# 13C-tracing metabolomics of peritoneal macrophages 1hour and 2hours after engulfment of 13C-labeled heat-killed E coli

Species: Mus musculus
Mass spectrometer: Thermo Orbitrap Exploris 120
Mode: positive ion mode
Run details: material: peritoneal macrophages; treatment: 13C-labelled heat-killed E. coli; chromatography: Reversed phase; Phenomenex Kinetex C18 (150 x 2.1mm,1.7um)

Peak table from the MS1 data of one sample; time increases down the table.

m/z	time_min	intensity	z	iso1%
379.284	2.51	6.0e4	-	-
444.405	2.51	5.9e4	-	-
126.103	2.51	1.0e6	-	-
87.092	2.51	1.0e6	-	-
97.076	2.51	9.3e5	-	-
110.071	2.51	8.7e5	-	-
111.092	2.51	8.3e5	1	6
101.071	2.51	7.3e5	-	-
112.087	2.51	7.0e5	-	-
153.114	2.51	6.8e5	1	8
167.129	2.51	4.1e5	-	-
151.098	2.51	3.9e5	-	-
99.092	2.51	3.6e5	-	-
138.103	2.51	3.1e5	-	-
140.118	2.51	2.6e5	-	-
114.103	2.51	2.3e5	-	-
152.118	2.51	2.2e5	-	-
194.140	2.51	2.1e5	-	-
179.129	2.51	1.9e5	-	-
150.103	2.51	1.8e5	-	-
101.108	2.51	1.6e5	-	-
177.113	2.51	1.5e5	-	-
178.109	2.51	1.4e5	-	-
131.082	2.51	1.4e5	-	-
283.224	2.51	1.2e5	-	-
210.171	2.51	8.4e4	-	-
221.151	2.51	7.4e4	-	-
235.167	2.51	7.2e4	-	-
139.123	2.51	5.7e4	-	-
183.124	2.51	5.4e4	-	-
163.098	2.52	5.3e5	-	-
101.035	2.52	4.1e5	-	-
122.071	2.52	3.9e5	-	-
123.079	2.52	3.4e5	-	-
136.087	2.52	2.9e5	-	-
149.082	2.52	2.4e5	-	-
200.093	2.52	9.3e4	-	-
160.074	2.52	8.5e4	-	-
580.416	2.52	1.1e5	-	-
361.177	2.52	9.8e4	-	-
79.029	2.52	6.6e4	-	-
602.931	2.52	6.3e4	-	-
176.106	2.52	5.6e4	-	-
348.287	2.52	5.4e4	-	-
110.522	2.53	9.5e4	-	-
100.063	2.53	5.6e4	-	-
378.321	2.53	1.8e5	-	-
294.939	2.53	1.4e5	-	-
558.403	2.53	1.2e5	2	68
560.881	2.53	8.6e4	2	51
582.894	2.53	6.5e4	-	-
580.918	2.53	6.2e4	-	-
816.641	2.54	4.5e5	1	42
254.248	2.54	2.1e5	1	23
821.596	2.54	1.3e5	1	50
536.390	2.54	1.3e5	2	62
538.868	2.54	8.6e4	2	54
117.066	2.54	5.9e4	-	-
218.920	2.54	5.9e4	-	-
514.377	2.54	1.9e5	1	22
733.558	2.54	1.3e5	-	-
516.854	2.54	7.4e4	-	-
494.841	2.55	9.8e4	2	45
553.390	2.56	8.1e5	1	33
531.408	2.56	4.3e5	1	29
576.466	2.56	1.3e5	1	41
492.364	2.56	1.2e5	2	55
112.520	2.56	1.1e5	-	-
544.338	2.56	1.1e5	-	-
514.879	2.56	8.7e4	2	49
472.828	2.56	8.0e4	-	-
772.615	2.56	4.8e5	1	46
522.356	2.56	2.1e5	1	27
777.571	2.56	1.2e5	-	-
110.522	2.56	1.0e5	-	-
430.914	2.56	5.8e4	-	-
470.351	2.57	1.1e5	2	80
450.815	2.57	7.6e4	-	-
427.389	2.57	6.5e4	-	-
779.578	2.57	5.9e4	-	-
202.135	2.58	2.7e5	1	20
429.261	2.58	1.3e5	1	39
644.495	2.58	9.2e4	-	-
600.469	2.59	1.2e5	1	34
836.670	2.59	9.7e4	-	-
309.326	2.59	7.4e4	-	-
398.233	2.59	6.5e4	-	-
353.121	2.59	9.2e4	-	-
415.043	2.59	6.7e4	-	-
172.115	2.59	5.8e4	-	-
110.071	2.60	1.2e6	-	-
87.092	2.60	1.2e6	-	-
97.076	2.60	9.6e5	-	-
153.114	2.60	8.5e5	1	7
101.071	2.60	8.5e5	-	-
112.087	2.60	8.4e5	-	-
111.092	2.60	7.7e5	-	-
163.098	2.60	6.0e5	-	-
140.082	2.60	5.9e5	-	-
167.129	2.60	5.1e5	-	-
151.098	2.60	4.9e5	-	-
122.071	2.60	4.7e5	-	-
165.113	2.60	4.4e5	-	-
138.103	2.60	4.3e5	-	-
155.129	2.60	3.8e5	-	-
99.092	2.60	3.6e5	-	-
136.087	2.60	3.3e5	-	-
169.145	2.60	3.3e5	-	-
113.107	2.60	3.2e5	-	-
140.118	2.60	3.2e5	-	-
149.082	2.60	2.8e5	-	-
152.118	2.60	2.6e5	-	-
95.061	2.60	2.4e5	-	-
194.140	2.60	2.3e5	-	-
114.103	2.60	2.3e5	-	-
179.093	2.60	2.3e5	-	-
115.050	2.60	2.2e5	-	-
179.129	2.60	2.2e5	-	-
161.082	2.60	2.1e5	-	-
192.124	2.60	2.1e5	-	-
181.145	2.60	2.0e5	-	-
154.134	2.60	2.0e5	-	-
98.072	2.60	1.8e5	-	-
142.098	2.60	1.8e5	-	-
129.066	2.60	1.8e5	-	-
101.108	2.60	1.7e5	-	-
196.156	2.60	1.7e5	-	-
109.076	2.60	1.7e5	-	-
180.124	2.60	1.6e5	-	-
137.082	2.60	1.6e5	-	-
208.156	2.60	1.5e5	-	-
125.071	2.60	1.5e5	-	-
556.442	2.60	1.5e5	1	48
131.082	2.60	1.5e5	-	-
125.107	2.60	1.5e5	-	-
107.061	2.60	1.4e5	-	-
175.098	2.60	1.4e5	-	-
103.087	2.60	1.4e5	-	-
76.039	2.60	1.3e5	-	-
142.134	2.60	1.3e5	-	-
154.098	2.60	1.3e5	-	-
115.087	2.60	1.2e5	-	-
139.098	2.60	1.2e5	-	-
336.326	2.60	1.1e5	-	-
376.319	2.60	1.0e5	-	-
220.156	2.60	1.0e5	-	-
195.160	2.60	8.5e4	-	-
130.134	2.60	8.3e4	-	-
182.140	2.60	7.9e4	-	-
160.074	2.60	7.5e4	-	-
156.150	2.60	7.5e4	-	-
134.071	2.60	7.4e4	-	-
144.113	2.60	6.5e4	-	-
119.082	2.60	6.2e4	-	-
171.160	2.60	5.9e4	-	-
247.167	2.60	5.9e4	-	-
100.063	2.60	5.8e4	-	-
168.150	2.60	5.5e4	-	-
574.317	2.61	9.5e4	-	-
407.278	2.61	7.5e4	-	-
517.371	2.61	7.4e4	-	-
733.543	2.61	7.1e4	-	-
548.301	2.61	1.1e6	1	34
576.332	2.61	7.8e5	1	41
553.256	2.61	7.7e5	1	36
531.274	2.61	6.9e5	1	35
728.589	2.61	4.3e5	1	44
512.416	2.61	2.2e5	1	29
599.312	2.61	1.5e5	1	35
110.522	2.61	1.2e5	-	-
569.230	2.61	1.0e5	-	-
427.246	2.61	8.3e4	-	-
473.345	2.61	1.2e5	-	-
316.231	2.61	8.1e4	-	-
468.390	2.62	2.4e5	1	28
263.237	2.62	1.0e5	-	-
429.319	2.62	2.2e5	-	-
732.555	2.63	3.0e5	-	-
424.363	2.63	2.2e5	1	33
448.337	2.63	6.7e4	-	-
385.293	2.63	2.6e5	1	19
380.337	2.63	2.0e5	1	21
110.522	2.63	1.2e5	-	-
794.061	2.63	8.1e4	-	-
658.511	2.63	6.8e4	-	-
363.311	2.63	6.5e4	-	-
242.248	2.63	5.4e4	-	-
341.266	2.64	2.8e5	1	16
336.311	2.64	1.6e5	-	-
112.520	2.64	1.4e5	-	-
311.164	2.64	9.6e4	-	-
319.284	2.64	9.4e4	-	-
374.303	2.65	1.7e5	-	-
352.321	2.65	1.1e5	-	-
689.518	2.65	1.0e5	1	57
684.562	2.65	3.9e5	1	49
519.325	2.65	2.6e5	1	19
101.035	2.65	4.6e5	-	-
140.082	2.65	4.5e5	-	-
123.079	2.65	4.3e5	-	-
